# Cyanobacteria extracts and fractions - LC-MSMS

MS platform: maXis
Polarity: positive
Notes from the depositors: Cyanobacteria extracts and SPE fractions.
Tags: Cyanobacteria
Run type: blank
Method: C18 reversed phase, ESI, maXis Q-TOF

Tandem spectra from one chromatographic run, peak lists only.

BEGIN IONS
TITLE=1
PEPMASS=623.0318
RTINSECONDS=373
331.9436 10
393.9630 18
413.9712 12
415.9659 12
455.9827 15
475.9893 16
477.9853 31
540.0046 85
558.0147 28
623.0316 100
END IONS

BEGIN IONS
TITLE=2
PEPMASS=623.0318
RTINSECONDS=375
393.9618 21
413.9700 12
415.9646 12
455.9822 16
475.9890 24
477.9859 34
540.0034 86
541.0078 9
558.0146 29
623.0319 100
END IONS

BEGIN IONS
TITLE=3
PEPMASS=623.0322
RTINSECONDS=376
393.9624 18
413.9700 12
415.9656 10
455.9829 16
475.9896 18
477.9842 33
540.0045 78
541.0067 9
558.0152 27
623.0320 100
END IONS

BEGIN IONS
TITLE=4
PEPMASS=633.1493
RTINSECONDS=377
168.9110 6
226.9298 5
451.4833 5
633.1494 100
END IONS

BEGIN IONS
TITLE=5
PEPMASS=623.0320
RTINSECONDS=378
331.9423 10
393.9633 22
413.9702 13
415.9667 13
455.9812 16
475.9883 19
477.9848 32
540.0035 87
558.0156 27
623.0319 100
END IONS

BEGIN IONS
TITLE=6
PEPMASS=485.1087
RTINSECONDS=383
90.9445 4
128.9257 3
286.9249 4
485.1085 100
END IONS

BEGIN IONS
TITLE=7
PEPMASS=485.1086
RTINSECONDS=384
227.0313 2
485.1059 100
END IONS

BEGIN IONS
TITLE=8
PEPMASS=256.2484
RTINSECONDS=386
84.9248 6
88.0420 15
102.0618 11
197.1039 5
212.2170 7
256.2478 100
END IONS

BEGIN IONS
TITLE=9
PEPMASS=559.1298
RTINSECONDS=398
128.9238 6
288.9132 7
302.8925 5
434.8342 7
559.1289 100
END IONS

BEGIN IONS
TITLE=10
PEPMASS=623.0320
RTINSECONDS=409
393.9624 23
413.9698 14
415.9664 15
455.9816 18
475.9879 25
477.9861 37
540.0039 94
541.0068 11
558.0159 30
623.0310 100
END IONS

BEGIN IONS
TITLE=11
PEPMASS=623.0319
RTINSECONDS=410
331.9446 10
393.9629 16
413.9686 12
415.9674 11
455.9833 17
475.9893 20
477.9856 30
540.0039 87
558.0138 28
623.0318 100
END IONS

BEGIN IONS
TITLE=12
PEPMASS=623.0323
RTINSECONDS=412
393.9630 18
413.9698 12
415.9660 11
455.9821 16
475.9887 17
477.9846 31
540.0038 79
541.0067 10
558.0139 27
623.0312 100
END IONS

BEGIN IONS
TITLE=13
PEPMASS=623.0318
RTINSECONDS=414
331.9434 10
393.9625 21
413.9701 14
415.9661 11
455.9825 19
475.9889 20
477.9851 36
540.0032 89
558.0133 28
623.0311 100
END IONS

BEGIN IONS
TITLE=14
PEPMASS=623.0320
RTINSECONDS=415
393.9639 21
413.9712 13
415.9656 14
455.9821 18
475.9895 18
477.9850 37
540.0034 89
541.0063 12
558.0145 31
623.0312 100
END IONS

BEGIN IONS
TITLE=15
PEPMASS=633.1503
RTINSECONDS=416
80.9139 9
226.9355 10
283.8449 5
304.8969 5
633.1483 100
END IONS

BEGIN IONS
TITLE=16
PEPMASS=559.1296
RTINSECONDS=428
90.9427 1
184.8679 1
224.0471 1
226.9355 1
227.0244 1
284.9977 1
301.0450 1
357.0565 1
559.1301 100
END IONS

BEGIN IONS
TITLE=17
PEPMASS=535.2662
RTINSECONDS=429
223.0466 24
225.0243 17
266.9838 15
281.0380 9
284.9958 33
299.0497 30
355.0598 39
356.0605 14
507.2771 11
535.2691 100
END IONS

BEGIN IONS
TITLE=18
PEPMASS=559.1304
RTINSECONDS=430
128.9223 1
158.9403 2
299.1812 1
301.1970 1
357.0811 1
559.1288 100
END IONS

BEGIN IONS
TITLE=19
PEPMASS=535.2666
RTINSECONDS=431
223.0441 17
225.0279 10
284.9989 19
286.9924 8
299.0462 24
339.0313 8
355.0552 15
356.0645 6
435.2415 6
535.2702 100
END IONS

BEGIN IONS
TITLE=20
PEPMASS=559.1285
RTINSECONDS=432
80.9142 3
559.1290 100
END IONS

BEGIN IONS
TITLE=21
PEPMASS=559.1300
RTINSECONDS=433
158.9403 6
184.8668 11
216.9124 5
336.7820 4
559.1275 100
END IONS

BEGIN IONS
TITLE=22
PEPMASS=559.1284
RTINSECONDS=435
90.9452 8
158.9395 4
226.9341 4
289.1374 4
559.1301 100
END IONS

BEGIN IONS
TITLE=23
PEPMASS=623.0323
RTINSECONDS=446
331.9440 12
393.9637 16
413.9698 13
415.9658 11
455.9827 15
475.9886 17
477.9858 32
540.0043 84
558.0152 27
623.0322 100
END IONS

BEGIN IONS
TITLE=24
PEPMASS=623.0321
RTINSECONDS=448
331.9435 10
393.9640 18
413.9711 12
415.9655 11
455.9822 15
475.9900 19
477.9862 33
540.0036 87
558.0159 30
623.0315 100
END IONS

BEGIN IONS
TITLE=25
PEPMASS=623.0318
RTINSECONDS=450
393.9636 22
413.9700 15
415.9654 14
455.9826 19
475.9895 19
477.9846 37
540.0045 92
541.0057 11
558.0156 29
623.0317 100
END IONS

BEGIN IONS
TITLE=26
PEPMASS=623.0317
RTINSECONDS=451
331.9425 10
393.9627 16
413.9706 12
415.9658 13
455.9830 13
475.9907 16
477.9845 32
540.0035 85
558.0158 27
623.0315 100
END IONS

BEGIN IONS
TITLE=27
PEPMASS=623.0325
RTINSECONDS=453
331.9448 11
393.9634 21
415.9654 11
455.9821 19
475.9905 18
477.9854 32
540.0046 91
541.0088 11
558.0151 30
623.0320 100
END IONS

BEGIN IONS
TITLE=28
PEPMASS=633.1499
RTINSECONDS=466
94.0332 1
184.8673 4
200.9317 1
250.2331 2
262.2396 2
276.2535 1
355.0600 2
356.0644 2
357.0592 2
633.1499 100
END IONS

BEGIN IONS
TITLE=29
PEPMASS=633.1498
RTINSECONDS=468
184.8665 1
223.0465 1
225.0245 1
250.2393 1
301.0437 1
355.0583 1
356.0587 1
357.0623 2
373.0909 1
633.1490 100
END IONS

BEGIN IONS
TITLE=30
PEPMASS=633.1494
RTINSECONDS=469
158.9422 3
184.8675 8
233.0614 2
238.2345 2
250.2408 3
276.2525 3
285.7948 2
346.7768 4
404.7423 2
633.1520 100
END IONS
